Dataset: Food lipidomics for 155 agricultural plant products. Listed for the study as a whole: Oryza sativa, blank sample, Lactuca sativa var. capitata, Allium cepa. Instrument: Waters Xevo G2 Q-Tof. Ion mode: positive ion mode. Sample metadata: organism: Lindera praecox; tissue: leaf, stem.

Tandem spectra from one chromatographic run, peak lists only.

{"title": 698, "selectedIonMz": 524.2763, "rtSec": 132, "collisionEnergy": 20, "mass": [123.122, 137.051, 137.060, 161.055, 163.155, 175.078, 176.081, 177.094, 187.116, 189.090, 191.097, 191.113, 192.103, 203.095, 203.116, 207.081, 219.079, 231.138, 241.173, 249.089, 250.092, 259.170, 264.085, 264.107, 266.113, 267.125, 343.148, 524.279], "RelativeIntensity": [5, 10, 23, 5, 6, 9, 6, 29, 7, 16, 5, 10, 6, 8, 21, 8, 7, 8, 5, 100, 16, 10, 26, 15, 23, 5, 6, 14]}

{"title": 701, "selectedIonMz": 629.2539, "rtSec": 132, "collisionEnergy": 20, "mass": [101.062, 453.173, 454.172, 455.201, 455.225, 456.206, 456.229, 457.209, 463.788, 467.174, 468.172, 469.189, 481.192, 482.197, 483.179, 483.212, 484.166, 484.194, 485.195, 541.265, 553.207, 569.233, 570.235, 571.210, 571.245, 572.219, 600.264, 629.258], "RelativeIntensity": [5, 4, 5, 10, 6, 6, 4, 7, 16, 18, 9, 9, 50, 28, 14, 5, 11, 8, 7, 6, 7, 100, 71, 17, 22, 5, 4, 35]}

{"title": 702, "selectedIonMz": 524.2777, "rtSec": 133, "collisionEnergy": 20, "mass": [107.086, 133.071, 137.063, 149.066, 149.087, 161.060, 163.065, 163.078, 175.076, 177.096, 189.091, 190.096, 191.093, 191.113, 201.071, 203.105, 203.117, 217.120, 231.135, 231.150, 249.093, 250.079, 250.092, 264.102, 264.118, 265.089, 266.115, 524.271], "RelativeIntensity": [6, 5, 42, 7, 5, 19, 8, 6, 28, 19, 14, 5, 13, 8, 4, 16, 8, 37, 6, 38, 100, 17, 13, 9, 8, 5, 19, 11]}

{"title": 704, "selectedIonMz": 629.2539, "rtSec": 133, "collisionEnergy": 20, "mass": [453.147, 454.137, 454.167, 455.195, 455.217, 457.191, 457.218, 458.667, 469.177, 481.187, 482.190, 482.221, 482.570, 483.088, 483.194, 484.187, 484.216, 496.212, 541.244, 568.447, 569.213, 569.245, 570.233, 571.234, 596.215, 597.242, 600.197, 629.258], "RelativeIntensity": [7, 11, 7, 8, 18, 56, 8, 10, 7, 64, 42, 7, 13, 11, 56, 8, 8, 30, 10, 9, 31, 100, 55, 51, 7, 6, 8, 95]}

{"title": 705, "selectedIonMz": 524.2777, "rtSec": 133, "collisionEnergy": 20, "mass": [137.067, 150.068, 161.063, 162.075, 163.079, 175.072, 177.100, 189.068, 191.098, 191.108, 200.113, 203.081, 203.100, 203.184, 204.110, 219.072, 219.092, 231.127, 231.149, 249.088, 249.107, 250.094, 259.161, 264.089, 264.106, 266.109, 266.123, 524.272], "RelativeIntensity": [18, 6, 15, 7, 13, 12, 19, 7, 29, 18, 8, 6, 10, 15, 6, 17, 6, 12, 7, 100, 15, 25, 12, 9, 15, 6, 12, 17]}

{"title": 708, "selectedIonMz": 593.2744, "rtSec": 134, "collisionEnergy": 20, "mass": [293.080, 431.205, 433.207, 433.226, 434.247, 445.207, 445.941, 446.205, 447.202, 459.219, 460.202, 460.231, 461.232, 463.233, 476.241, 489.264, 492.256, 505.202, 505.228, 506.217, 533.235, 533.264, 534.248, 534.279, 551.288, 564.232, 581.856, 593.270], "RelativeIntensity": [2, 3, 2, 2, 6, 4, 2, 2, 5, 4, 5, 4, 8, 2, 2, 2, 13, 6, 3, 3, 15, 15, 6, 1, 5, 2, 5, 100]}

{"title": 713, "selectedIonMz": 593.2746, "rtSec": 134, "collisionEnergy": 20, "mass": [189.132, 347.161, 431.204, 433.245, 445.207, 446.225, 447.201, 447.233, 459.207, 460.221, 460.249, 461.235, 461.257, 461.286, 462.236, 476.255, 478.223, 491.224, 505.207, 533.237, 533.262, 534.233, 534.259, 535.262, 550.240, 563.232, 586.590, 593.272], "RelativeIntensity": [4, 3, 4, 2, 3, 2, 2, 4, 5, 7, 3, 6, 4, 4, 4, 3, 5, 2, 5, 17, 20, 19, 14, 2, 3, 2, 2, 100]}

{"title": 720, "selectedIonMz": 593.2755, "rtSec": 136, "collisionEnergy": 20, "mass": [248.105, 280.083, 418.222, 431.185, 433.241, 447.216, 448.219, 459.214, 460.211, 460.234, 461.204, 461.227, 461.254, 475.255, 478.246, 489.187, 489.257, 492.250, 504.215, 505.214, 506.252, 512.371, 533.246, 533.281, 534.262, 547.286, 548.292, 593.280], "RelativeIntensity": [1, 1, 1, 3, 4, 2, 1, 4, 4, 6, 1, 8, 2, 1, 1, 1, 2, 3, 1, 2, 4, 1, 35, 6, 10, 2, 2, 100]}

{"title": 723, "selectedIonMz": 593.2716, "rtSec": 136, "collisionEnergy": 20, "mass": [226.146, 280.084, 432.191, 433.235, 445.211, 446.232, 447.192, 447.219, 459.223, 460.190, 460.219, 461.225, 461.247, 462.219, 487.245, 490.188, 493.260, 504.268, 505.208, 505.232, 525.072, 533.250, 533.363, 534.250, 534.272, 549.214, 564.211, 593.272], "RelativeIntensity": [4, 1, 2, 1, 1, 2, 1, 9, 1, 1, 4, 5, 4, 2, 2, 1, 2, 1, 1, 2, 3, 43, 2, 16, 4, 3, 2, 100]}

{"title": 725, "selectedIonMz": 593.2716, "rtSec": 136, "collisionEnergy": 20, "mass": [267.117, 367.185, 433.244, 434.243, 445.187, 445.234, 447.216, 459.192, 459.258, 460.209, 460.236, 461.223, 461.251, 462.207, 474.256, 477.265, 487.256, 488.271, 489.267, 492.254, 533.193, 533.247, 533.278, 534.255, 534.290, 561.241, 575.273, 593.275], "RelativeIntensity": [2, 1, 3, 2, 2, 1, 4, 2, 1, 3, 2, 6, 1, 1, 1, 1, 1, 2, 1, 1, 3, 18, 7, 9, 2, 3, 1, 100]}

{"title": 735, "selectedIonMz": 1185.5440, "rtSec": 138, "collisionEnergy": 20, "mass": [593.273, 594.275, 595.281], "RelativeIntensity": [100, 38, 6]}

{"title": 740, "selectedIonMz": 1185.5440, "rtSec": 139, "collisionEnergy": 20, "mass": [593.273, 594.276, 595.282], "RelativeIntensity": [100, 36, 5]}

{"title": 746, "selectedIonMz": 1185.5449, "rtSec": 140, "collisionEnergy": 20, "mass": [593.274, 594.276, 595.279], "RelativeIntensity": [100, 36, 5]}

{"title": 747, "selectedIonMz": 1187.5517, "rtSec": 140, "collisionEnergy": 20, "mass": [593.273, 594.278, 595.282, 596.287], "RelativeIntensity": [100, 82, 20, 3]}

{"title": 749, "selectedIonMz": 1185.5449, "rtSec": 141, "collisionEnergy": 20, "mass": [593.274, 594.277, 595.275], "RelativeIntensity": [100, 36, 5]}

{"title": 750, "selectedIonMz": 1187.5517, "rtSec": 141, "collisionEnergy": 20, "mass": [593.273, 594.276, 595.280, 596.281], "RelativeIntensity": [100, 83, 20, 2]}

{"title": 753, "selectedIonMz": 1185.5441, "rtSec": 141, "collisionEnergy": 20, "mass": [593.273, 594.277, 595.284], "RelativeIntensity": [100, 38, 5]}

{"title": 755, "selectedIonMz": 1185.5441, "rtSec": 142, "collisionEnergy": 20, "mass": [593.273, 594.277, 595.281], "RelativeIntensity": [100, 36, 4]}

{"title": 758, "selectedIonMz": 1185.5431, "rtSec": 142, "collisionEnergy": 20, "mass": [593.276, 594.278, 595.269, 595.293], "RelativeIntensity": [100, 40, 2, 2]}

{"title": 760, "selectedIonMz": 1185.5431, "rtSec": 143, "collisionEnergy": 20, "mass": [593.275, 594.280, 595.281], "RelativeIntensity": [100, 33, 5]}

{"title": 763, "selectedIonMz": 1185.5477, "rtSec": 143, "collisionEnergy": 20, "mass": [593.275, 594.279, 595.287, 606.527], "RelativeIntensity": [100, 32, 4, 3]}

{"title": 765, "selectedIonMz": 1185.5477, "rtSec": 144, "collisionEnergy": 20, "mass": [593.277, 594.278, 595.285], "RelativeIntensity": [100, 43, 3]}

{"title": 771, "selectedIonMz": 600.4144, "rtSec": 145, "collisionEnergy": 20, "mass": [107.083, 109.102, 119.089, 120.092, 121.102, 131.089, 145.098, 149.098, 155.090, 157.093, 157.106, 163.116, 167.111, 171.125, 173.123, 197.134, 203.183, 208.121, 209.131, 210.137, 220.131, 221.185, 233.157, 237.139, 253.192, 275.144, 285.187, 327.195], "RelativeIntensity": [92, 49, 91, 55, 70, 42, 65, 47, 37, 71, 87, 37, 100, 76, 41, 68, 75, 37, 84, 40, 42, 53, 61, 42, 75, 51, 36, 74]}

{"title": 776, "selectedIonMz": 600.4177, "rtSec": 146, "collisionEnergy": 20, "mass": [119.088, 121.105, 131.083, 131.090, 133.103, 139.117, 143.098, 145.106, 147.120, 149.099, 157.104, 159.115, 164.159, 167.109, 169.102, 172.111, 173.136, 183.125, 185.133, 193.107, 195.104, 196.127, 197.129, 209.134, 257.128, 269.133, 303.012, 520.351], "RelativeIntensity": [16, 25, 17, 18, 44, 16, 15, 26, 33, 19, 16, 26, 19, 21, 34, 59, 26, 18, 31, 17, 100, 15, 19, 16, 72, 16, 15, 24]}

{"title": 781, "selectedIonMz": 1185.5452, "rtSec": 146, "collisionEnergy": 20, "mass": [593.275, 594.259, 594.280, 595.282], "RelativeIntensity": [100, 11, 33, 6]}

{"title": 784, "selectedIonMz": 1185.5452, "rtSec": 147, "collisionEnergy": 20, "mass": [533.260, 593.274, 594.275, 595.279], "RelativeIntensity": [2, 100, 36, 6]}

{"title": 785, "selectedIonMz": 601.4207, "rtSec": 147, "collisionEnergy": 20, "mass": [121.100, 121.110, 127.115, 131.087, 133.107, 135.087, 145.104, 150.085, 157.106, 159.116, 167.111, 169.104, 170.114, 173.134, 183.117, 184.067, 197.130, 199.143, 205.199, 213.165, 219.061, 221.157, 221.190, 233.154, 235.143, 347.234, 364.240, 568.366], "RelativeIntensity": [54, 28, 100, 62, 30, 21, 54, 76, 41, 20, 28, 32, 35, 31, 41, 52, 35, 28, 49, 38, 28, 27, 54, 26, 28, 36, 22, 29]}

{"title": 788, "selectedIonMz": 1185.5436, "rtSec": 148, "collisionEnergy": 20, "mass": [593.273, 594.279, 595.278], "RelativeIntensity": [100, 32, 5]}

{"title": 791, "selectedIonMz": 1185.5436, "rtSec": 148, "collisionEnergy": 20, "mass": [593.275, 594.275, 595.272], "RelativeIntensity": [100, 38, 3]}

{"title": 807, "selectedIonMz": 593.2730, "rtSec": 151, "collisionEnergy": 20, "mass": [330.193, 417.215, 418.234, 431.219, 433.226, 433.247, 434.229, 434.250, 447.209, 459.232, 460.225, 461.213, 461.252, 473.227, 477.213, 487.262, 492.263, 505.204, 505.241, 519.232, 533.155, 533.253, 534.248, 534.269, 535.256, 535.279, 564.237, 593.276], "RelativeIntensity": [2, 1, 1, 2, 6, 2, 2, 2, 3, 2, 8, 2, 4, 3, 2, 2, 1, 2, 2, 1, 4, 54, 11, 17, 4, 3, 2, 100]}

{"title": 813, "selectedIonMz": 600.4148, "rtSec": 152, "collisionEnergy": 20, "mass": [105.071, 107.082, 109.067, 113.099, 119.087, 121.102, 130.078, 133.103, 137.098, 143.088, 145.102, 157.100, 159.118, 167.110, 171.117, 174.104, 175.149, 183.117, 185.134, 197.131, 209.133, 211.153, 221.150, 224.156, 233.148, 253.192, 255.165, 283.191], "RelativeIntensity": [46, 72, 44, 39, 100, 92, 40, 83, 50, 42, 81, 73, 62, 68, 63, 40, 42, 69, 49, 66, 80, 44, 43, 79, 94, 66, 98, 67]}

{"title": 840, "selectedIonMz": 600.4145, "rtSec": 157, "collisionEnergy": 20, "mass": [107.090, 119.087, 121.099, 121.105, 125.101, 133.101, 133.109, 143.090, 145.098, 147.081, 155.103, 157.103, 159.119, 167.111, 169.104, 183.107, 185.132, 189.137, 195.120, 197.133, 209.132, 215.134, 221.157, 233.153, 234.155, 255.163, 255.177, 263.169], "RelativeIntensity": [48, 48, 92, 37, 36, 44, 63, 44, 42, 52, 91, 72, 42, 42, 37, 37, 54, 50, 37, 80, 37, 39, 45, 44, 68, 100, 59, 65]}

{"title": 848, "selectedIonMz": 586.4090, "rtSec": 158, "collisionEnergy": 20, "mass": [109.107, 121.093, 123.120, 135.119, 149.133, 179.073, 191.075, 205.049, 205.197, 206.094, 206.192, 206.202, 217.085, 219.052, 219.067, 219.078, 219.101, 223.060, 231.102, 245.117, 259.171, 301.181, 301.195, 302.188, 329.174, 364.210, 365.208, 376.331], "RelativeIntensity": [9, 10, 48, 19, 33, 11, 13, 66, 100, 9, 18, 8, 9, 12, 17, 7, 10, 33, 12, 15, 18, 93, 23, 9, 24, 65, 13, 9]}

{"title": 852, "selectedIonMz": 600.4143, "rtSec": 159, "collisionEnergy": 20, "mass": [107.088, 109.104, 119.088, 133.103, 139.111, 143.083, 145.100, 151.074, 159.113, 171.121, 183.118, 189.129, 193.109, 195.117, 197.125, 199.155, 201.129, 207.115, 209.129, 221.139, 221.153, 225.130, 233.131, 251.185, 263.181, 286.201, 299.199, 584.413], "RelativeIntensity": [39, 61, 26, 37, 38, 27, 100, 27, 32, 74, 85, 28, 38, 46, 31, 38, 27, 34, 38, 41, 40, 24, 40, 66, 31, 33, 31, 38]}

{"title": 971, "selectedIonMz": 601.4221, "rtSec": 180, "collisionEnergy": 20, "mass": [119.082, 133.104, 137.090, 143.092, 145.104, 147.081, 157.098, 157.108, 160.102, 165.091, 169.105, 175.115, 181.103, 181.129, 182.127, 183.123, 187.145, 189.127, 197.135, 207.131, 221.139, 221.154, 233.153, 235.155, 287.193, 307.208, 521.382, 601.417], "RelativeIntensity": [35, 23, 15, 17, 19, 19, 39, 16, 69, 28, 24, 17, 23, 18, 17, 29, 26, 55, 39, 18, 46, 100, 16, 17, 39, 15, 34, 52]}

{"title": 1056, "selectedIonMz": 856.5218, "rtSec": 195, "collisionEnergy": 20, "mass": [107.079, 121.105, 135.108, 135.119, 149.128, 161.131, 173.134, 191.008, 241.189, 243.205, 243.231, 259.210, 261.205, 261.222, 333.245, 335.255, 336.266, 337.266, 353.271, 451.050, 453.381, 477.370, 561.274, 595.462, 596.476, 613.452, 613.493, 614.504], "RelativeIntensity": [8, 15, 7, 25, 7, 16, 17, 7, 12, 8, 7, 17, 9, 42, 16, 100, 21, 24, 15, 6, 12, 11, 26, 41, 23, 10, 36, 8]}

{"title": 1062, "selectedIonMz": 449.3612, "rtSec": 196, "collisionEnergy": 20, "mass": [109.073, 109.107, 111.045, 119.082, 125.139, 126.097, 131.089, 137.058, 137.136, 139.039, 141.047, 150.095, 151.038, 152.152, 153.057, 153.093, 161.096, 165.088, 177.000, 186.228, 197.113, 199.171, 234.235, 329.308, 348.339, 404.174, 430.459, 449.359], "RelativeIntensity": [8, 9, 9, 9, 15, 9, 10, 10, 7, 23, 14, 7, 7, 7, 9, 9, 10, 15, 13, 7, 10, 10, 11, 11, 7, 6, 6, 100]}

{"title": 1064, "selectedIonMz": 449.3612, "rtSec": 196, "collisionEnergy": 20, "mass": [105.071, 107.088, 109.099, 111.015, 111.112, 123.114, 125.098, 134.106, 136.119, 140.049, 143.109, 149.009, 149.100, 149.110, 149.135, 159.123, 161.131, 165.054, 166.126, 170.112, 181.086, 181.149, 223.138, 321.246, 329.313, 347.324, 449.357], "RelativeIntensity": [5, 7, 39, 10, 5, 5, 5, 6, 6, 8, 10, 32, 7, 12, 5, 5, 7, 5, 5, 12, 6, 6, 17, 6, 10, 15, 100]}

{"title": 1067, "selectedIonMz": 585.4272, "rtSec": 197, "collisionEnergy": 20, "mass": [105.067, 109.099, 119.086, 131.084, 133.093, 133.100, 143.080, 145.099, 153.078, 157.102, 159.122, 161.096, 165.091, 171.119, 173.129, 175.148, 179.084, 203.146, 211.139, 211.154, 218.159, 221.157, 352.237, 353.244, 504.362, 505.319, 505.351, 567.428], "RelativeIntensity": [25, 24, 45, 26, 23, 45, 98, 94, 44, 54, 43, 26, 32, 59, 26, 43, 29, 30, 24, 27, 36, 42, 49, 32, 38, 44, 100, 79]}

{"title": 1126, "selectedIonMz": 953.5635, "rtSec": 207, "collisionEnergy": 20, "mass": [261.211, 556.197, 557.196, 558.197, 558.218, 569.207, 570.202, 598.194, 609.462, 629.224, 629.373, 630.228, 631.229, 632.213, 635.657, 675.241, 953.555], "RelativeIntensity": [3, 49, 21, 6, 3, 3, 3, 3, 3, 100, 2, 64, 28, 4, 4, 3, 26]}

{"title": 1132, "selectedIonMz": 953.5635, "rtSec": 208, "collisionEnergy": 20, "mass": [335.252, 556.188, 556.237, 557.198, 558.170, 558.202, 571.201, 629.225, 630.230, 631.203, 631.234, 675.271, 676.252, 677.263], "RelativeIntensity": [2, 54, 2, 21, 2, 7, 5, 100, 63, 8, 20, 3, 6, 2]}

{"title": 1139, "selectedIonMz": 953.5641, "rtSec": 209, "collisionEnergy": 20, "mass": [109.103, 121.103, 135.114, 145.050, 147.117, 149.134, 161.132, 163.060, 163.149, 259.206, 261.219, 333.245, 335.256, 336.260, 337.257, 337.277, 521.436, 556.194, 557.197, 595.468, 596.470, 613.484, 614.483, 629.227, 630.215, 630.248, 631.224, 953.559], "RelativeIntensity": [4, 3, 3, 3, 3, 5, 4, 6, 3, 8, 14, 11, 100, 15, 7, 15, 3, 6, 4, 24, 10, 74, 24, 15, 5, 3, 3, 8]}

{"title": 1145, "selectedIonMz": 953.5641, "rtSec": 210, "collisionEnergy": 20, "mass": [109.101, 121.102, 123.117, 133.103, 135.117, 145.051, 147.116, 149.132, 159.118, 161.133, 163.061, 173.132, 241.193, 243.211, 259.206, 261.221, 262.225, 317.247, 333.242, 335.258, 336.261, 337.273, 338.276, 521.435, 595.470, 596.475, 613.481, 614.485], "RelativeIntensity": [5, 4, 3, 4, 5, 3, 4, 4, 4, 5, 8, 4, 4, 4, 10, 17, 3, 3, 12, 100, 17, 18, 4, 4, 27, 9, 90, 33]}

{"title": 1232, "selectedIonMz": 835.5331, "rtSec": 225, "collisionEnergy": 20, "mass": [105.063, 109.074, 109.100, 123.113, 123.122, 165.166, 184.061, 239.239, 263.238, 313.274, 314.285, 335.270, 337.276, 348.282, 517.433, 575.403, 575.472, 575.504, 576.511, 577.520, 578.497], "RelativeIntensity": [8, 20, 3, 2, 2, 3, 3, 6, 12, 14, 2, 2, 19, 4, 3, 3, 21, 100, 61, 11, 2]}

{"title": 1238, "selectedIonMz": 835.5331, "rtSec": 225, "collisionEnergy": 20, "mass": [109.099, 183.122, 263.240, 301.248, 313.279, 314.245, 331.286, 335.255, 337.266, 339.278, 539.317, 563.294, 563.489, 564.237, 574.489, 575.499, 576.504, 577.509, 749.114, 780.722, 791.521], "RelativeIntensity": [4, 4, 4, 6, 7, 2, 9, 2, 5, 3, 5, 2, 3, 2, 2, 100, 33, 4, 2, 3, 2]}

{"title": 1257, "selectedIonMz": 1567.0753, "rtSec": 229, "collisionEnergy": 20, "mass": [259.207, 261.224, 333.243, 335.258, 336.263, 337.273, 595.473, 596.476, 613.479, 614.482, 615.485, 775.515, 792.555, 793.561, 794.564], "RelativeIntensity": [4, 3, 6, 36, 4, 7, 17, 5, 100, 32, 2, 3, 79, 28, 3]}

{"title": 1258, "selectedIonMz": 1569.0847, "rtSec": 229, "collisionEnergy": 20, "mass": [259.205, 261.223, 333.239, 335.259, 336.263, 337.275, 338.280, 521.443, 543.404, 595.471, 596.458, 596.476, 613.480, 614.483, 615.487, 792.557, 793.560, 794.567], "RelativeIntensity": [2, 4, 8, 37, 15, 10, 2, 3, 2, 13, 3, 7, 100, 56, 14, 73, 59, 12]}

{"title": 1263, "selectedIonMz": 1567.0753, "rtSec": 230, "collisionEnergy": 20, "mass": [261.226, 333.246, 335.257, 336.254, 336.271, 337.274, 341.241, 595.457, 595.482, 596.448, 596.495, 613.480, 614.482, 615.486, 775.541, 792.555, 793.559], "RelativeIntensity": [4, 6, 32, 2, 2, 9, 2, 9, 6, 4, 5, 100, 26, 2, 3, 75, 23]}

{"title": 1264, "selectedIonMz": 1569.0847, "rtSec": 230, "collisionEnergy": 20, "mass": [243.206, 259.208, 261.215, 333.233, 334.247, 335.255, 336.269, 337.256, 337.275, 595.468, 596.479, 597.492, 613.478, 614.485, 615.482, 616.505, 792.555, 793.559, 794.507, 794.556, 794.587], "RelativeIntensity": [2, 4, 4, 5, 2, 42, 5, 3, 10, 16, 8, 2, 100, 52, 14, 2, 72, 46, 3, 8, 5]}

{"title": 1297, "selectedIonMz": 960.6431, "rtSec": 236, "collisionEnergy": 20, "mass": [109.106, 123.110, 123.119, 135.116, 135.125, 145.050, 149.135, 161.139, 163.064, 243.216, 261.223, 262.224, 317.249, 335.258, 336.260, 337.263, 337.277, 338.280, 339.288, 340.293, 341.301, 599.498, 600.499, 601.506, 617.506, 618.461, 618.512, 619.516], "RelativeIntensity": [3, 3, 3, 5, 3, 3, 3, 3, 9, 7, 26, 11, 3, 75, 28, 12, 9, 5, 100, 40, 5, 43, 41, 14, 55, 3, 71, 19]}

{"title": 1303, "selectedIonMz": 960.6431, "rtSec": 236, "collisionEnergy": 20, "mass": [109.103, 120.086, 121.102, 135.121, 145.052, 161.134, 163.062, 243.212, 261.222, 262.226, 317.240, 317.253, 335.257, 336.261, 337.274, 338.274, 339.288, 340.294, 341.288, 599.500, 600.504, 601.506, 617.512, 618.514, 619.495, 619.513, 620.519, 625.172], "RelativeIntensity": [5, 3, 3, 4, 4, 4, 9, 6, 27, 10, 4, 4, 70, 29, 18, 6, 100, 40, 9, 37, 46, 16, 64, 66, 8, 17, 4, 5]}
